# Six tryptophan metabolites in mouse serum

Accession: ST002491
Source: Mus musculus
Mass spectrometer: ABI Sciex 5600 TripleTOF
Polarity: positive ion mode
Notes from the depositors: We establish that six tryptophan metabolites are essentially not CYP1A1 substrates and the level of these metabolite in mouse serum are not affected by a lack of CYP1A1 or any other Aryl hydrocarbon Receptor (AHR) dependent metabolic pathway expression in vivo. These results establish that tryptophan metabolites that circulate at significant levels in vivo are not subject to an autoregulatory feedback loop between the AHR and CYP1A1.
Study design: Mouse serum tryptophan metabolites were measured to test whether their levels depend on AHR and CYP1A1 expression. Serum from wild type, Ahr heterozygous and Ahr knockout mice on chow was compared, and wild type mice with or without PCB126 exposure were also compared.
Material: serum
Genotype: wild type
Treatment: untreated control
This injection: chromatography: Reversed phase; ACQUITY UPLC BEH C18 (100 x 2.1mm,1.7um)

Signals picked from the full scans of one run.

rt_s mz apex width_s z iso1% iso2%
798 377.339 5.2e2 24 - - -
798 628.422 5.2e2 21 - - -
798 100.956 4.6e2 45 - - -
798 85.941 3.8e2 52 - - -
798 98.000 3.7e2 48 - - -
798 128.960 3.7e2 40 - - -
798 69.993 3.3e2 62 - - -
798 138.978 3.1e2 12 - - -
801 535.336 1.7e3 10 - - -
801 536.335 1.7e3 12 1 27 -
801 471.773 1.5e3 10 2 58 -
801 788.479 1.4e3 12 - - -
801 425.270 1.4e3 10 - - -
801 469.797 1.2e3 10 - - -
801 223.169 1.1e3 7 - - -
801 513.824 1.1e3 10 - - -
801 612.376 1.0e3 10 - - -
801 285.131 8.6e2 88 - - -
801 560.332 7.6e2 14 - - -
801 532.354 7.2e2 38 - - -
801 558.422 6.8e2 24 - - -
801 563.373 6.7e2 26 - - -
801 333.205 6.4e2 62 - - -
801 601.377 5.8e2 12 - - -
801 602.446 5.8e2 10 - - -
801 349.196 5.1e2 21 - - -
801 108.081 4.9e2 76 - - -
801 328.321 4.4e2 12 - - -
801 581.406 4.2e2 12 - - -
801 440.321 3.0e2 24 - - -
801 184.059 2.9e2 14 - - -
803 441.336 1.6e3 12 - - -
803 249.185 1.5e3 12 - - -
803 351.216 1.4e3 64 - - -
803 453.307 1.1e3 36 - - -
803 515.365 6.8e2 10 - - -
803 307.189 6.4e2 50 - - -
803 600.433 4.4e2 14 - - -
803 580.366 3.7e2 12 - - -
806 363.251 1.3e3 21 - - -
806 293.208 1.3e3 33 - - -
806 359.258 8.6e2 17 - - -
806 313.238 5.0e2 45 - - -
806 388.249 3.8e2 12 - - -
808 269.211 1.7e3 7 - - -
808 449.328 1.5e3 10 - - -
808 83.997 1.3e3 83 - - -
808 367.269 7.6e2 74 - - -
808 401.216 6.9e2 90 - - -
808 575.354 4.9e2 19 - - -
808 478.328 3.9e2 12 - - -
808 323.220 3.9e2 17 - - -
810 443.335 7.2e2 29 - - -
810 528.375 5.5e2 17 - - -
813 546.274 1.3e3 26 - - -
813 748.541 9.4e2 10 - - -
813 822.554 9.4e2 31 - - -
813 621.424 7.5e2 17 - - -
813 798.553 7.4e2 10 - - -
813 395.265 6.5e2 45 - - -
813 432.281 5.4e2 38 - - -
813 581.310 4.9e2 29 - - -
815 319.225 1.8e3 17 - - -
815 514.290 1.7e3 7 - - -
815 480.308 1.7e3 10 - - -
815 511.349 1.6e3 10 - - -
815 524.321 1.5e3 12 - - -
815 309.229 1.5e3 31 - - -
815 436.343 1.3e3 21 - - -
815 393.231 1.1e3 17 - - -
815 301.162 1.1e3 107 - - -
815 471.340 1.1e3 17 - - -
815 338.342 1.0e3 36 - - -
815 226.181 9.0e2 14 - - -
815 277.178 8.2e2 12 - - -
815 84.995 6.5e2 59 - - -
817 544.384 1.5e3 14 - - -
817 203.144 1.4e3 10 - - -
817 778.545 1.1e3 17 - - -
817 271.152 9.5e2 90 - - -
817 321.241 8.6e2 48 - - -
817 846.549 8.4e2 26 - - -
817 355.247 7.0e2 40 - - -
817 184.986 4.8e2 62 - - -
817 429.315 3.7e2 14 - - -
820 339.251 1.8e3 14 - - -
820 281.249 1.2e3 19 - - -
820 369.352 1.1e3 24 - - -
820 616.462 8.3e2 14 - - -
820 412.289 6.3e2 14 - - -
820 371.203 5.9e2 26 - - -
822 578.279 1.3e3 12 - - -
822 454.291 1.3e3 17 - - -
825 193.159 1.2e3 12 - - -
825 124.086 9.8e2 100 - - -
827 371.103 1.6e3 19 - - -
827 60.044 6.8e2 83 - - -
829 934.530 1.5e3 12 - - -
829 351.237 1.1e3 31 - - -
829 690.477 1.0e3 14 - - -
832 583.214 1.6e3 17 - - -
841 425.313 1.5e3 33 - - -
844 126.962 1.6e3 36 - - -
844 98.961 1.3e3 21 - - -
846 380.255 1.6e3 10 - - -
846 626.919 1.3e3 14 - - -
848 690.393 9.0e2 19 - - -
855 122.096 1.6e3 21 - - -
855 271.152 1.6e3 17 - - -
858 342.279 1.6e3 24 - - -
858 397.183 1.3e3 29 - - -
860 631.448 1.5e3 10 - - -
863 319.162 1.2e3 50 - - -
872 355.195 1.6e3 10 - - -
872 271.262 1.4e3 12 - - -
874 744.451 1.7e3 19 - - -
874 295.263 1.5e3 26 - - -
879 644.260 1.6e3 19 - - -
879 104.107 1.3e3 36 - - -
879 503.295 1.2e3 19 - - -
879 702.563 9.2e2 17 - - -
879 680.424 9.0e2 14 - - -
882 351.235 9.6e2 14 - - -
884 331.210 1.7e3 40 - - -
884 576.330 1.7e3 17 - - -
884 436.256 9.1e2 19 - - -
884 780.535 8.2e2 24 - - -
886 916.517 1.5e3 29 - - -
886 660.468 1.5e3 10 - - -
886 371.104 1.3e3 12 - - -
886 602.292 1.3e3 19 - - -
886 317.304 1.2e3 10 - - -
886 426.296 9.0e2 12 - - -
889 638.451 1.7e3 7 - - -
889 924.527 1.5e3 10 - - -
889 397.184 1.3e3 71 - - -
889 640.936 1.0e3 17 - - -
889 299.147 8.9e2 14 - - -
889 217.106 8.6e2 14 - - -
891 425.292 1.5e3 14 - - -
891 588.397 1.1e3 12 - - -
891 407.277 7.1e2 24 - - -
891 432.279 5.7e2 19 - - -
893 620.389 1.7e3 10 - - -
893 738.433 1.1e3 12 - - -
893 616.449 9.4e2 21 - - -
893 828.548 6.1e2 24 - - -
893 470.329 5.2e2 12 - - -
893 255.120 4.1e2 38 - - -
893 69.993 3.4e2 48 - - -
896 622.408 1.2e3 7 1 41 -
896 739.534 8.4e2 26 - - -
896 935.531 7.0e2 24 - - -
896 592.471 6.9e2 14 - - -
898 605.388 1.0e3 10 - - -
898 689.490 4.9e2 29 - - -
901 351.239 5.1e2 10 - - -
903 104.107 1.4e3 14 - - -
903 538.385 1.3e3 12 - - -
903 692.466 6.1e2 24 - - -
903 574.896 4.2e2 17 - - -
905 492.343 1.4e3 12 - - -
905 287.179 1.0e3 12 - - -
905 740.533 8.4e2 21 - - -
905 267.162 4.9e2 33 - - -
905 507.867 4.2e2 24 - - -
905 357.189 3.6e2 36 - - -
908 271.263 1.6e3 31 - - -
908 480.334 1.0e3 10 - - -
908 482.816 9.8e2 21 - - -
908 305.155 9.4e2 12 - - -
908 301.165 8.8e2 19 - - -
908 436.308 8.7e2 14 - - -
908 443.334 8.4e2 40 - - -
908 910.537 8.4e2 14 - - -
908 621.413 7.7e2 17 - - -
908 312.326 7.6e2 24 - - -
908 211.132 7.2e2 24 - - -
908 425.310 7.1e2 38 - - -
908 877.525 6.8e2 12 - - -
908 572.418 6.6e2 26 - - -
908 186.222 5.9e2 21 - - -
908 138.976 5.8e2 38 - - -
908 137.964 5.8e2 17 - - -
908 108.081 5.7e2 52 - - -
908 575.395 5.5e2 38 - - -
908 847.548 5.4e2 31 - - -
908 136.112 5.2e2 31 - - -
908 145.954 5.2e2 26 - - -
908 118.086 5.2e2 36 - - -
908 184.058 5.1e2 38 - - -
908 125.963 4.8e2 24 - - -
908 313.905 3.9e2 36 - - -
908 99.968 3.7e2 21 - - -
910 563.370 1.7e3 10 - - -
910 250.178 1.2e3 69 - - -
910 568.339 1.0e3 33 - - -
910 373.221 1.0e3 43 - - -
910 541.391 9.1e2 17 - - -
910 143.959 8.0e2 43 - - -
910 327.179 7.7e2 14 - - -
910 447.381 7.3e2 26 - - -
910 505.387 7.0e2 24 - - -
910 670.453 6.8e2 14 - - -
910 395.268 6.7e2 36 - - -
910 401.216 6.7e2 24 - - -
910 641.445 6.4e2 19 - - -
910 243.120 5.7e2 45 - - -
910 236.164 5.5e2 40 - - -
910 441.299 4.8e2 21 - - -
910 184.986 4.6e2 36 - - -
910 274.274 4.4e2 45 - - -
910 553.386 4.0e2 17 - - -
912 327.250 1.6e3 10 - - -
912 562.863 4.5e2 12 - - -
915 645.465 5.0e2 29 - - -
917 209.190 1.2e3 7 - - -
917 722.506 6.4e2 10 - - -
917 648.432 6.3e2 21 - - -
917 437.263 4.9e2 29 - - -
917 647.943 4.0e2 12 - - -
920 399.251 1.2e3 12 - - -
920 634.450 9.6e2 17 - - -
920 678.480 8.1e2 10 1 70 -
920 427.325 7.6e2 14 - - -
922 590.426 1.0e3 10 - - -
922 377.268 9.1e2 10 - - -
922 455.312 8.4e2 40 - - -
922 215.126 7.0e2 43 - - -
922 528.383 5.7e2 12 - - -
922 383.183 5.0e2 29 - - -
922 432.278 4.7e2 12 - - -
924 463.304 1.4e3 12 - - -
924 458.349 1.3e3 10 1 44 -
924 419.275 1.3e3 14 - - -
924 502.373 1.2e3 12 - - -
924 592.432 1.0e3 12 1 53 -
924 413.266 8.3e2 17 - - -
924 740.439 6.5e2 12 - - -
924 313.145 4.5e2 14 - - -
924 779.540 4.5e2 14 - - -
924 642.515 4.5e2 12 - - -
924 90.507 3.5e2 36 - - -
924 595.382 3.4e2 10 - - -
924 78.999 3.0e2 14 - - -
927 351.240 8.4e2 17 - - -
927 266.173 7.3e2 40 - - -
927 468.318 6.8e2 21 - - -
927 642.373 6.3e2 17 - - -
927 715.572 5.2e2 40 - - -
927 503.324 5.0e2 14 - - -
927 512.344 4.7e2 12 - - -
927 401.339 3.8e2 12 - - -
929 324.291 1.7e3 10 - - -
929 385.347 1.1e3 43 - - -
929 370.297 1.1e3 26 - - -
929 800.524 1.0e3 12 - - -
929 636.423 9.9e2 36 - - -
929 658.408 9.7e2 12 - - -
929 362.237 9.4e2 10 - - -
929 359.204 9.0e2 43 - - -
929 336.179 8.8e2 14 - - -
929 297.243 8.7e2 29 - - -
929 271.152 8.5e2 71 - - -
929 367.215 6.8e2 12 - - -
929 382.275 6.3e2 36 - - -
929 348.261 5.6e2 12 - - -
929 727.576 4.0e2 12 - - -
931 227.200 1.7e3 12 - - -
931 460.239 1.7e3 17 1 37 -
931 698.530 1.7e3 21 - - -
931 395.214 1.4e3 10 - - -
931 319.225 1.3e3 19 - - -
931 281.247 1.2e3 26 - - -
931 213.185 1.1e3 19 - - -
931 384.205 1.1e3 17 - - -
931 301.163 1.1e3 43 - - -
931 900.522 1.1e3 38 1 85 -
931 367.337 1.0e3 38 - - -
931 643.424 1.0e3 10 - - -
931 447.294 9.8e2 40 - - -
931 185.153 9.4e2 14 - - -
931 199.170 9.3e2 19 - - -
931 257.136 8.8e2 78 - - -
931 343.174 8.8e2 59 - - -
931 329.194 7.9e2 112 - - -
931 925.520 6.4e2 19 - - -
931 299.259 6.3e2 14 - - -
931 646.413 6.0e2 17 - - -
931 344.226 5.0e2 31 - - -
931 387.199 4.8e2 21 - - -
934 754.537 1.8e3 36 1 54 -
934 784.477 1.8e3 17 - - -
934 321.210 1.7e3 21 - - -
934 618.433 1.7e3 21 - - -
934 354.185 1.6e3 14 - - -
934 337.184 1.1e3 14 - - -
934 542.323 1.0e3 21 - - -
934 688.412 9.4e2 24 - - -
934 377.214 8.3e2 14 - - -
934 171.138 7.1e2 19 - - -
934 563.443 6.2e2 19 - - -
934 459.257 5.6e2 29 - - -
934 529.378 4.9e2 19 - - -
934 191.179 4.5e2 24 - - -
936 934.535 1.6e3 12 - - -
936 616.267 1.3e3 12 - - -
936 904.550 1.3e3 21 1 64 -
936 323.227 1.2e3 14 - - -
936 884.526 9.8e2 26 - - -
936 637.305 9.1e2 14 - - -
936 467.319 8.4e2 21 - - -
936 796.550 7.6e2 12 - - -
936 541.398 7.0e2 36 - - -
936 274.175 6.7e2 12 - - -
936 586.411 6.6e2 29 - - -
936 522.284 6.2e2 14 - - -
936 480.277 5.9e2 31 - - -
936 157.122 5.1e2 12 - - -
939 385.219 1.7e3 12 - - -
939 329.773 1.6e3 21 - - -
939 407.170 1.5e3 17 - - -
939 717.453 1.4e3 26 - - -
939 241.106 1.4e3 17 - - -
939 864.563 1.3e3 31 - - -
939 431.262 9.1e2 29 - - -
939 678.432 8.6e2 24 - - -
939 162.076 6.7e2 62 - - -
939 869.544 6.5e2 19 - - -
939 115.963 5.1e2 69 - - -
939 223.989 4.4e2 33 - - -
941 890.522 1.7e3 21 - - -
941 677.449 1.4e3 7 - - -
941 700.426 1.4e3 10 - - -
941 824.559 1.3e3 21 - - -
941 837.540 1.2e3 26 - - -
941 353.158 1.0e3 62 - - -
941 78.999 9.7e2 10 - - -
941 426.312 9.2e2 31 - - -
941 479.333 8.8e2 14 - - -
941 806.552 8.5e2 26 - - -
941 686.404 8.2e2 21 - - -
941 370.357 8.2e2 33 - - -
941 871.552 7.9e2 29 - - -
941 226.180 7.7e2 33 - - -
941 84.994 7.6e2 74 - - -
941 500.380 7.0e2 38 - - -
941 476.310 6.8e2 36 - - -
941 627.432 6.7e2 10 - - -
941 867.576 5.4e2 36 - - -
943 879.543 1.5e3 29 - - -
943 228.196 8.8e2 17 - - -
943 542.390 6.7e2 64 - - -
943 850.534 5.1e2 14 - - -
943 412.289 4.6e2 24 - - -
943 217.106 4.5e2 17 - - -
943 85.941 3.7e2 14 - - -
946 738.433 9.0e2 12 - - -
946 215.126 7.9e2 14 - - -
946 528.375 7.2e2 10 - - -
946 718.464 6.6e2 38 - - -
946 788.537 6.2e2 12 - - -
946 512.347 5.4e2 33 - - -
946 329.158 5.2e2 12 - - -
948 617.387 1.1e3 10 2 62 -
948 427.248 8.3e2 14 - - -
948 724.454 7.7e2 12 - - -
948 359.205 6.7e2 12 - - -
948 475.290 6.4e2 10 - - -
948 398.230 6.1e2 12 - - -
948 511.348 6.0e2 14 - - -
948 351.242 5.8e2 14 - - -
948 348.202 3.9e2 10 - - -
950 380.338 1.7e3 10 - - -
950 512.416 1.2e3 14 - - -
950 397.229 1.1e3 17 - - -
950 497.346 1.0e3 17 - - -
950 389.301 8.5e2 14 - - -
950 599.427 8.4e2 21 - - -
950 462.254 8.3e2 24 - - -
950 639.400 7.0e2 10 - - -
950 847.555 5.0e2 12 - - -
950 393.298 4.3e2 12 - - -
950 100.957 3.5e2 12 - - -
953 385.293 1.8e3 12 - - -
953 309.131 1.7e3 178 - - -
953 595.372 1.1e3 10 - - -
953 363.312 9.1e2 10 - - -
953 364.253 8.0e2 12 - - -
953 595.452 7.9e2 24 - - -
953 556.441 7.5e2 17 - - -
953 421.251 7.4e2 12 - - -
953 329.245 7.1e2 19 - - -
953 427.306 6.0e2 40 - - -
953 199.094 3.5e2 12 - - -
953 69.994 3.2e2 10 - - -
955 403.285 1.1e3 7 - - -
958 341.305 7.5e2 14 - - -
958 608.393 5.4e2 64 - - -
960 540.363 1.3e3 10 - - -
